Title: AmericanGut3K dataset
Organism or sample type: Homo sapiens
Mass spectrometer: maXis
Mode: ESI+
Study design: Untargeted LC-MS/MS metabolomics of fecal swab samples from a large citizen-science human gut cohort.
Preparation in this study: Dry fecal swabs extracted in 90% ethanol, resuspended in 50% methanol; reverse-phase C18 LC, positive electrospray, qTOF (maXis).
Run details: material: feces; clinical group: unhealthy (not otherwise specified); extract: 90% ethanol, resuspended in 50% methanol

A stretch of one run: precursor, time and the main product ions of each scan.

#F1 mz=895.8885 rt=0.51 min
MAJOR [above 33% of base peak]	558.8843 777.8620 386.9810 541.8846
MODERATE [8-33%]	686.8029 531.8932 313.9282 331.9390 559.8882 778.8639 422.8112 496.8484 540.8759 285.9364 514.8640 404.9983 441.8047 430.9753

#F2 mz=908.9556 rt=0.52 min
MAJOR [above 33% of base peak]	777.8604 558.8872 386.9838 541.8825
MODERATE [8-33%]	686.7957 778.8630 313.9301 908.9526 132.1025 422.8159 331.9416 531.8951 86.0963 796.8349 439.8472 687.7864 405.0087
MINOR [below 8%]	514.8434

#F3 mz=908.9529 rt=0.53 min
MAJOR [above 33% of base peak]	777.8621 558.8843 386.9861 778.8596
MODERATE [8-33%]	541.8811 686.7974 531.8973 132.1004 540.8736 559.8856 313.9291 908.9537 86.0948 796.8321
MINOR [below 8%]	404.9948 759.8483 795.8748 422.8060

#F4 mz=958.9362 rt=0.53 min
MAJOR [above 33% of base peak]	777.8640 558.8845 182.0819 386.9845 136.0747
MODERATE [8-33%]	531.8939 559.9037 778.8600 686.8008 541.8844 165.0562 958.9234 799.8342 532.9058 540.8743 799.8889 816.3348 430.9694

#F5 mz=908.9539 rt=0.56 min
MAJOR [above 33% of base peak]	777.8629 558.8832 386.9815 541.8845
MODERATE [8-33%]	778.8655 531.8939 132.1026 908.9498 686.7933 559.8825 496.8468 313.9305 422.8114 86.0954 387.9839
MINOR [below 8%]	331.9413 413.9783 430.9741

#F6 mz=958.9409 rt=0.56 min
MAJOR [above 33% of base peak]	558.8870 182.0813 777.8607 778.8625 386.9839 686.7980
MODERATE [8-33%]	165.0555 958.9489 559.8912 541.8782 136.0745 496.8452 531.9002 542.8914 631.9389 386.9494 687.7964 799.8369

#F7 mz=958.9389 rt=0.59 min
MAJOR [above 33% of base peak]	558.8845 777.8588 182.0797 686.7940
MODERATE [8-33%]	541.8842 386.9871 778.8600 796.8411 165.0551 559.8942 136.0787 958.9333 386.9446 422.8076 496.8544 560.8928 795.8733 531.8967

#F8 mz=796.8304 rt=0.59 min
MAJOR [above 33% of base peak]	777.8636 558.8838 386.9857
MODERATE [8-33%]	622.0353 531.8958 686.7952 778.8643 331.9404 541.8849 559.9023 422.8074 404.9939 396.8391 329.9529 441.8034 413.9662 540.8765 514.8497

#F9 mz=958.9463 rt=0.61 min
MAJOR [above 33% of base peak]	558.8857 777.8584 182.0821 541.8816 686.8062 531.8997
MODERATE [8-33%]	386.9860 778.8608 958.9379 559.8940 422.8073 542.8867 413.9747 165.0541 313.9261 331.9383 136.0763 514.8525

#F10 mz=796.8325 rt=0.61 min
MAJOR [above 33% of base peak]	558.8865 777.8605 386.9855 541.8823 622.0269 313.9316
MODERATE [8-33%]	686.7866 796.8317 260.0774 332.9465 331.9432 387.9901 439.8452 514.8607 173.0442 269.9370 531.9012 540.8754

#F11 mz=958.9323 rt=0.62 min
MAJOR [above 33% of base peak]	777.8583 558.8845 182.0796 541.8817 386.9849
MODERATE [8-33%]	778.8552 531.8979 686.8000 165.0543 136.0750 559.8776 958.9313 331.9469 387.9833 795.8692 496.8465 422.8159 404.9974

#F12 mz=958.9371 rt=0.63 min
MAJOR [above 33% of base peak]	777.8625 558.8839 182.0789 386.9810
MODERATE [8-33%]	541.8836 686.7974 778.8745 531.8990 559.8881 778.8381 313.9323 958.9384 165.0497 496.8409 779.8712
MINOR [below 8%]	386.9522 796.8350 413.9639

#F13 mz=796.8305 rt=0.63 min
MAJOR [above 33% of base peak]	777.8610 386.9816 558.8837 541.8808
MODERATE [8-33%]	686.7968 531.9011 796.8405 514.8596 622.0251 423.7924 485.8195 649.9444 259.0719 488.0466 622.0851 387.9901 559.8725 441.8487

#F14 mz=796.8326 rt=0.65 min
MAJOR [above 33% of base peak]	777.8587 558.8849 386.9856 796.8396
MODERATE [8-33%]	531.8910 686.7994 541.8803 441.8085 622.0284 331.9432 778.8657 413.9652 559.8961 313.9295 439.8506 540.8739 496.8540 514.8571

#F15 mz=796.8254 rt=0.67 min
MAJOR [above 33% of base peak]	558.8831 777.8597 531.8961 541.8857 386.9839 796.8333
MODERATE [8-33%]	686.7963 622.0208 313.9342 422.8095 331.9383 540.8735 277.0793 514.8572 487.0234 397.8198 415.9961 439.8187

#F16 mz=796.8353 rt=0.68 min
MAJOR [above 33% of base peak]	777.8615 558.8853
MODERATE [8-33%]	778.8610 686.7967 386.9851 796.8385 541.8792 622.0308 531.8905 413.9697 422.8073 331.9376 687.7950 532.9024 386.9378 313.9334 559.8862
MINOR [below 8%]	466.8476

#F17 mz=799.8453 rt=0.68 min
MAJOR [above 33% of base peak]	622.0283 799.8414
MODERATE [8-33%]	796.8312 558.8853 797.3504 623.0303 777.8672 797.8518 386.9780 723.9075 778.8633 413.9738 331.9412 477.9909
MINOR [below 8%]	563.8755 335.9568 422.7991 308.3247

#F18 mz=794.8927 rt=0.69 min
MAJOR [above 33% of base peak]	558.8862 777.8622 386.9812 531.9026
MODERATE [8-33%]	313.9326 778.8651 686.8112 541.8953 404.9951 559.8864 331.9378 540.8870 430.9790 514.8591 441.8121 496.8521 422.8139 563.8896

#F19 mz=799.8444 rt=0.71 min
MAJOR [above 33% of base peak]	799.8425
MODERATE [8-33%]	796.8342 558.8799 797.3296 777.8613 413.9689 686.7938
MINOR [below 8%]	622.0296 778.8843 515.8629 331.9351 423.8166 541.8837 675.9654 358.9124 380.8568 698.7596 565.8340

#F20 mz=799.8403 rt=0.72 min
MAJOR [above 33% of base peak]	799.8441
MODERATE [8-33%]	796.8300 558.8849 386.9853 778.8635 541.8769 622.0323 777.8474 414.9799 797.3517 515.8306 422.8198 558.8371
MINOR [below 8%]	387.9955 496.8458 531.8929 286.9393 413.9698

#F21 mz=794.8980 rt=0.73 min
MAJOR [above 33% of base peak]	558.8873 777.8557 386.9843 541.8879 531.8967
MODERATE [8-33%]	686.7933 422.8155 540.8776 778.8510 413.9655 313.9312 331.9424 285.9321 514.8544 559.8908 687.8040 269.9397 523.8707

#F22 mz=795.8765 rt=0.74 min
MAJOR [above 33% of base peak]	558.8846 777.8572 386.9836 541.8782
MODERATE [8-33%]	422.8132 686.8000 331.9436 531.8988 559.8828 259.0701 413.9771 779.8764 386.9480 778.8745 441.8106 285.9348 294.8399 313.9117

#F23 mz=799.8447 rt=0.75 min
MAJOR [above 33% of base peak]	799.8418
MODERATE [8-33%]	796.8432 413.9652 386.9778 777.8627 778.8571
MINOR [below 8%]	559.8868 496.8348 671.9256 404.9943 797.3431 422.8046 779.8563 357.9243 313.9275 542.8916 540.8710 558.8386

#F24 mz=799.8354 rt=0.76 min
MAJOR [above 33% of base peak]	799.8417
MODERATE [8-33%]	796.8336 778.8658 797.3395 558.8826
MINOR [below 8%]	413.9677 797.8478 777.8531 779.8688 514.8622 343.9444 644.0195 559.8834 269.9426 386.9792 588.9052 531.9021 166.8672

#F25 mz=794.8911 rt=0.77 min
MAJOR [above 33% of base peak]	558.8826 777.8605 386.9825
MODERATE [8-33%]	541.8779 686.7978 531.8986 778.8737 413.9661 559.8814 313.9329 295.9196 423.8061 331.9395 287.9171 438.8345 387.9843 439.8389 514.8625

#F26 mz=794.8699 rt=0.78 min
MAJOR [above 33% of base peak]	777.8608 558.8843
MODERATE [8-33%]	386.9869 422.8090 686.8007 331.9428 541.8785 559.8771 413.9695 404.9929 532.9039
MINOR [below 8%]	368.9795 285.9374 542.8832 439.8519 531.9017 259.0708 514.8510

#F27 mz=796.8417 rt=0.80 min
MAJOR [above 33% of base peak]	777.8588 558.8828 386.9798 541.8814 531.8977
MODERATE [8-33%]	559.8840 686.8004 778.8633 313.9283 759.8651 796.8459 439.8574 422.8147 413.9682 540.8775 404.9879 485.8300 514.8568

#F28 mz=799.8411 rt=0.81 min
MAJOR [above 33% of base peak]	799.8447
MODERATE [8-33%]	796.8331 797.3484 558.8806
MINOR [below 8%]	386.9792 413.9689 313.9267 777.8477 778.8715 540.8684 779.8597 468.9422 559.8948 573.7173 284.0375 541.8883 595.3738 404.9996

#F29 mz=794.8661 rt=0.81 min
MAJOR [above 33% of base peak]	777.8555 558.8817 386.9846 531.8967
MODERATE [8-33%]	778.8597 313.9317 413.9718 686.7931 541.8842 285.9316 331.9441 540.8713 514.8535 386.9489 496.8538 260.0770 404.9863 441.8105

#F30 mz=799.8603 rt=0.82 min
MAJOR [above 33% of base peak]	796.8380 778.8697 386.9881 777.8669 558.8872 797.3328
MODERATE [8-33%]	686.7966 413.9650 559.8901 441.8047 514.8596 622.0337 422.8188 540.8765 779.8673 789.0271 798.3524 326.9345

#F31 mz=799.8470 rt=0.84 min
MAJOR [above 33% of base peak]	799.8452
MODERATE [8-33%]	796.8472 797.3322 386.9831
MINOR [below 8%]	777.8527 413.9709 779.8526 540.8762 558.8936 405.9958 496.8664 778.8530 401.0037 686.8124 541.8795 671.9417 532.8950 414.9705

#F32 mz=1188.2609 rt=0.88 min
MAJOR [above 33% of base peak]	799.8417 796.8329 797.3384
MODERATE [8-33%]	631.9424 1185.7645 413.9570 386.9850 686.7956 1185.8136 606.8619 1185.2561 558.8726 648.3889 671.0557 382.3849 560.8885 670.9451 787.8483

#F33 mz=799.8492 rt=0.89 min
MAJOR [above 33% of base peak]	799.8431
MODERATE [8-33%]	796.8451 797.3385 778.8594 413.9710
MINOR [below 8%]	386.9850 543.8820 422.8092 542.8904 560.8909 632.9576 779.8788 345.9628 559.8838 777.8722 558.8866 404.9939 541.8824

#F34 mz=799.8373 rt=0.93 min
MAJOR [above 33% of base peak]	799.8403 796.8379
MODERATE [8-33%]	541.8853 797.3307
MINOR [below 8%]	558.8761 387.9834 386.9781 559.8824 778.8702 671.9307 797.8237 414.9761 540.8752 192.0148 777.8558 137.0210 531.8967 687.7915

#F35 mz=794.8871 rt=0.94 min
MAJOR [above 33% of base peak]	558.8832 777.8624 386.9852 541.8853
MODERATE [8-33%]	686.7968 331.9446 778.8627 422.8099 531.8969 313.9297 540.8732 514.8603 559.8783 759.8406 413.9686 430.9695 496.8476 260.0748

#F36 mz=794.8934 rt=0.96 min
MAJOR [above 33% of base peak]	777.8579 558.8818 386.9843
MODERATE [8-33%]	313.9298 531.8918 778.8670 331.9402 541.8776 686.7964 422.8145 496.8439 259.0706 514.8735 540.8751 438.8456 559.8828 414.9672 413.9688

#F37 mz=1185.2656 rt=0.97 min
MAJOR [above 33% of base peak]	799.8489 796.8360
MODERATE [8-33%]	558.8742 800.8461 797.3398 1185.2672 778.8774 777.8627 799.7654 578.7429 324.9200 569.8417 804.7946 542.8932 631.9460 672.7505 413.9698 496.8478

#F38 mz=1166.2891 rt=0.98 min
MAJOR [above 33% of base peak]	777.8601 558.8865
MODERATE [8-33%]	686.8019 541.8788 386.9797 559.8807 687.8011 531.8909 778.8609 259.0637 386.9500 375.9459 418.8617 532.9015 549.3712 416.9176 795.8688 514.8580

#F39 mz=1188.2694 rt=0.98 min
MAJOR [above 33% of base peak]	799.8482 796.8422 1185.2620 558.8797 413.9710
MODERATE [8-33%]	1185.7646 797.3333 800.8395 541.8772 777.8702 704.8743 797.8523 1186.2506 174.0083 386.9414 386.9770 313.9265 631.9348

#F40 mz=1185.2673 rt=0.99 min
MAJOR [above 33% of base peak]	799.8441 1185.2640 796.8363
MODERATE [8-33%]	777.8619 797.3363 797.8415 787.8414 386.9834 540.8818 674.8873 558.8835 800.8400 805.8632 778.8373 788.3688 413.9738 415.9846 788.3323

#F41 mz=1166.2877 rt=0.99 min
MAJOR [above 33% of base peak]	558.8819 777.8599 531.9030 541.8845 686.7894
MODERATE [8-33%]	386.9774 413.9729 387.9852 559.8815 422.8082 778.8587 704.8152 441.7982 430.9684 541.8230 404.9924 779.8644 1147.7128

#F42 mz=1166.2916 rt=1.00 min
MAJOR [above 33% of base peak]	777.8595 558.8851 386.9857
MODERATE [8-33%]	686.7959 778.8505 541.8771 759.8521 540.8811 531.8998 559.8845 387.9900 687.7943 779.8634
MINOR [below 8%]	313.9408 542.8862 404.9940 287.9272 422.8116

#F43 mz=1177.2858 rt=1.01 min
MAJOR [above 33% of base peak]	799.8403 558.8840 777.8530 386.9823
MODERATE [8-33%]	541.8845 686.8002 800.8414 778.8742 559.8942 532.8995 801.8384 260.0835 412.9516 155.9914 671.9120 686.7620 867.3050 259.0688

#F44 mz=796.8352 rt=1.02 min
MAJOR [above 33% of base peak]	777.8621 558.8844 796.8326 386.9834
MODERATE [8-33%]	686.8007 778.8657 531.8970 541.8791 759.8519 422.8094 631.9370 559.8985 331.9460 404.9951 423.7993
MINOR [below 8%]	413.9729 313.9326 387.9862

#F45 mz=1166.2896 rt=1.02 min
MAJOR [above 33% of base peak]	558.8860 777.8657 541.8774 386.9827 686.7926
MODERATE [8-33%]	531.8945 496.8442 331.9361 542.8898 485.8306 778.8659 559.8862 704.8135 796.8588 422.8117 439.8521 760.8837 405.0351

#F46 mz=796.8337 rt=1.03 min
MAJOR [above 33% of base peak]	777.8607 558.8827 796.8356 386.9833
MODERATE [8-33%]	686.7969 541.8821 531.8999 778.8596 422.8134 413.9692 313.9319 331.9398 559.8861 387.9858 496.8517 540.8827 423.7974
MINOR [below 8%]	405.0001

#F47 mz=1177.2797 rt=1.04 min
MAJOR [above 33% of base peak]	799.8445 777.8583 558.8871
MODERATE [8-33%]	686.8085 541.8781 386.9803 531.8961 800.8461 759.8534 778.8724 559.9152 404.9887 613.1913 514.8707 332.9450 496.8412 687.7977 351.9647

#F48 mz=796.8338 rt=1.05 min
MAJOR [above 33% of base peak]	777.8638 558.8849 796.8345 386.9830
MODERATE [8-33%]	541.8813 686.7996 531.9011 778.8666 514.8561 313.9299 496.8466 413.9669 422.8102 331.9457 559.8864 430.9680
MINOR [below 8%]	485.8316 438.8413

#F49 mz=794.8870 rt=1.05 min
MAJOR [above 33% of base peak]	777.8586 558.8829 386.9854 541.8804
MODERATE [8-33%]	778.8669 413.9730 686.7913 422.8149 531.9020 331.9411 496.8441 559.8830 313.9293 404.9965 386.9437 387.9852 285.9390 514.8546

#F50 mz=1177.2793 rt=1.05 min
MAJOR [above 33% of base peak]	799.8465 777.8537 558.8857 541.8835
MODERATE [8-33%]	531.8914 386.9827 313.9329 686.8088 800.8384 759.8406 387.9862 413.9731 777.7885 438.8409 778.8549 801.8517 496.8151 404.9954

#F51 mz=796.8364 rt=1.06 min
MAJOR [above 33% of base peak]	777.8602 558.8864 796.8370
MODERATE [8-33%]	386.9832 541.8807 686.7980 413.9700 778.8632 531.8981 422.8134 313.9302 559.8909 514.8575 331.9409 540.8747 441.8073 496.8437 404.9967

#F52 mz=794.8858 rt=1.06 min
MAJOR [above 33% of base peak]	777.8619 558.8853 386.9838 541.8818
MODERATE [8-33%]	686.8008 531.9003 413.9703 778.8652 331.9450 313.9333 559.8819 439.8529 540.8757 422.8108 404.9978 423.8001 441.8069 514.8616

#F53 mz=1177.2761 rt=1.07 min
MAJOR [above 33% of base peak]	799.8402 558.8867 777.8624
MODERATE [8-33%]	778.8531 531.8969 386.9803 800.8463 413.9741 686.7945 559.8844 404.9956 541.8931 779.8599 759.8563 801.8511
MINOR [below 8%]	540.8661 386.9420 572.8875

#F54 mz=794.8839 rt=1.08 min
MAJOR [above 33% of base peak]	777.8635 558.8859 386.9831 541.8852 686.7945
MODERATE [8-33%]	778.8647 531.8982 422.8135 413.9673 313.9292 331.9427 631.9395 759.8574 540.8773
MINOR [below 8%]	404.9946 439.8520 559.8830 496.8438

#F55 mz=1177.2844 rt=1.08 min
MAJOR [above 33% of base peak]	799.8369 558.8848 777.8620
MODERATE [8-33%]	386.9814 541.8895 686.7940 800.8408 778.8635 413.9760 559.8950 540.8643 287.0172 727.8392 514.8826
MINOR [below 8%]	262.0457 405.0017 505.0489 104.1086

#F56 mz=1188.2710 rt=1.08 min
MAJOR [above 33% of base peak]	796.8337 799.8429 1185.2734 1185.7693
MODERATE [8-33%]	558.8835 797.3422 541.8815 777.8672 1186.2789 386.9800 1186.7660 631.9427 540.8784 787.8446 413.9720 716.7661 413.9354 798.8276

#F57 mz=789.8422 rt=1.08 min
MAJOR [above 33% of base peak]	777.8683 558.8872 386.9797 541.8826 686.7955 531.9065
MODERATE [8-33%]	514.8527 422.8108 285.9298 331.9441 438.8416 397.8298 439.8544 187.0519 413.9730 368.9700 313.9352 485.8278

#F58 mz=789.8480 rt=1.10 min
MAJOR [above 33% of base peak]	558.8885 541.8839 777.8637 386.9845
MODERATE [8-33%]	404.9978 413.9641 514.8616 686.7956 622.0275 313.9274 422.8117 485.8341 531.8983 397.8167 423.7960 269.9395 780.8552 789.8530

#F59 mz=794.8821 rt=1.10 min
MAJOR [above 33% of base peak]	777.8654 558.8834 386.9836 531.9005 686.7991
MODERATE [8-33%]	541.8837 422.8151 413.9755 778.8663 313.9335 496.8508 423.7993 331.9428 540.8773 514.8642 559.8938 404.9940 485.8382

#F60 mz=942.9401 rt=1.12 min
MAJOR [above 33% of base peak]	777.8577 386.9834 558.8832 778.8616
MODERATE [8-33%]	166.0831 331.9362 686.7909 541.8806 496.8528 413.9722 120.0805 313.9280 531.8815 387.9865 414.9758 441.8021 942.9513 799.8170

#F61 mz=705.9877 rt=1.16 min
MAJOR [above 33% of base peak]	644.0117 705.9915
MODERATE [8-33%]	602.0223 210.9271
MINOR [below 8%]	685.9557 393.9691 422.9651 395.9745 603.0222 310.9986 523.0066 248.0005 604.0215 645.6785 562.0087 617.3972 511.9304 582.0092

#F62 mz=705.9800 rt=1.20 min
MAJOR [above 33% of base peak]	644.0118 705.9889
MODERATE [8-33%]	602.0145 645.0079 518.0025 685.9672
MINOR [below 8%]	694.0017 306.9445 265.9439 403.0508 603.0260 495.7284 320.0291 487.8975 690.8432 393.9717 481.9092 412.8302

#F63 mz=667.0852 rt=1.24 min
MAJOR [above 33% of base peak]	622.0303
MODERATE [8-33%]	594.1118 623.0283 299.9863 393.9717 477.9872
MINOR [below 8%]	455.9909 398.9650 268.9121 533.1129 541.0137 557.2217 622.1629 287.9552 369.0366 640.9747 208.9643 539.9982

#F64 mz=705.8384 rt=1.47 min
MAJOR [above 33% of base peak]	644.0151 602.0146
MODERATE [8-33%]	603.0412 614.7714 582.0190 639.9821 350.9447 602.0583 86.0948 540.0123 408.8029 84.9569 309.9523 433.9910 615.7560 645.0082 262.9285 269.0473

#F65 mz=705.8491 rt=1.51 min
MAJOR [above 33% of base peak]	644.0146 614.7678
MODERATE [8-33%]	602.0210 645.0180 622.0278 274.9264 455.9978 312.9116 513.5453 615.7893 231.0948 187.9573 452.0629 247.9493 249.0451 208.9633 309.9497 518.0090

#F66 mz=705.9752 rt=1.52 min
MAJOR [above 33% of base peak]	644.0124 705.9813
MODERATE [8-33%]	645.0156 582.0154 602.0215 614.7762 84.9592 646.0012 450.5184 678.9905 538.0072 307.9475 311.1652 598.9812 373.9815 332.9373 467.7209 475.9444

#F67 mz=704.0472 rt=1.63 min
MAJOR [above 33% of base peak]	644.0046
MODERATE [8-33%]	614.7761 602.0213 644.9941
MINOR [below 8%]	646.0161 214.8983 270.0063 512.7521 550.7579 557.9445 83.0199 350.9856 643.9087 355.9494 441.8528 657.9827 306.9697 555.9208

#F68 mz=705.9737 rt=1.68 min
MAJOR [above 33% of base peak]	644.0109 705.9802
MODERATE [8-33%]	614.7782 602.0248 645.9953 503.6003 685.9697 645.0253 84.9589 646.0479 167.9379 379.8882 394.9698 498.9675
MINOR [below 8%]	703.9891 247.9332 519.9964 578.4655

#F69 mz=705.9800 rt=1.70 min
MAJOR [above 33% of base peak]	644.0067 705.9830
MODERATE [8-33%]	602.0249 615.7898 287.9548 622.0353
MINOR [below 8%]	646.0230 645.0391 512.7529 469.7432 268.9231 656.1546 583.0134 184.9658 271.9417 665.9714 270.9136 405.4919

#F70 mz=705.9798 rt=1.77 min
MAJOR [above 33% of base peak]	644.0113 705.9707
MODERATE [8-33%]	602.0208 582.0258 614.7722 645.0073 643.9319 685.9594 370.8521 384.8402 396.9798 428.8416
MINOR [below 8%]	371.9765 509.7369 120.0455 513.7258 186.9452 511.8750

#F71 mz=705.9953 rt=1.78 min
MAJOR [above 33% of base peak]	644.0054 705.9857
MODERATE [8-33%]	602.0271 614.7756 371.9750 645.0143 373.9669 685.9833 657.9772 351.9587 546.8008 620.8466 486.8490 500.0172 231.9442 540.8434
MINOR [below 8%]	258.9286 469.7311

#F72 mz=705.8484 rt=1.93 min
MAJOR [above 33% of base peak]	644.0125
MODERATE [8-33%]	614.7776 602.0273 645.0193 541.7267 685.9803 705.8522 311.9537 575.9611 643.9219 272.9378 622.0353 435.9816 512.7632 539.9694
MINOR [below 8%]	254.9273 379.1774 516.2745

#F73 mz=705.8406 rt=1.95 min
MAJOR [above 33% of base peak]	644.0136 614.7703
MODERATE [8-33%]	602.0184 705.8506 622.0280 645.0201 435.9824
MINOR [below 8%]	519.9796 615.7737 455.4039 603.0292 621.8391 582.0115 82.9478 611.9811 685.9704 680.8019 695.7000

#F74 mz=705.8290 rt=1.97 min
MAJOR [above 33% of base peak]	644.0062 614.7784
MODERATE [8-33%]	645.0002 602.0211 258.9427 512.7419 371.9694 400.8184 356.8369 452.0255 231.9286 246.9837 309.9543 393.9705 420.7735 685.9828 438.8116 446.7447
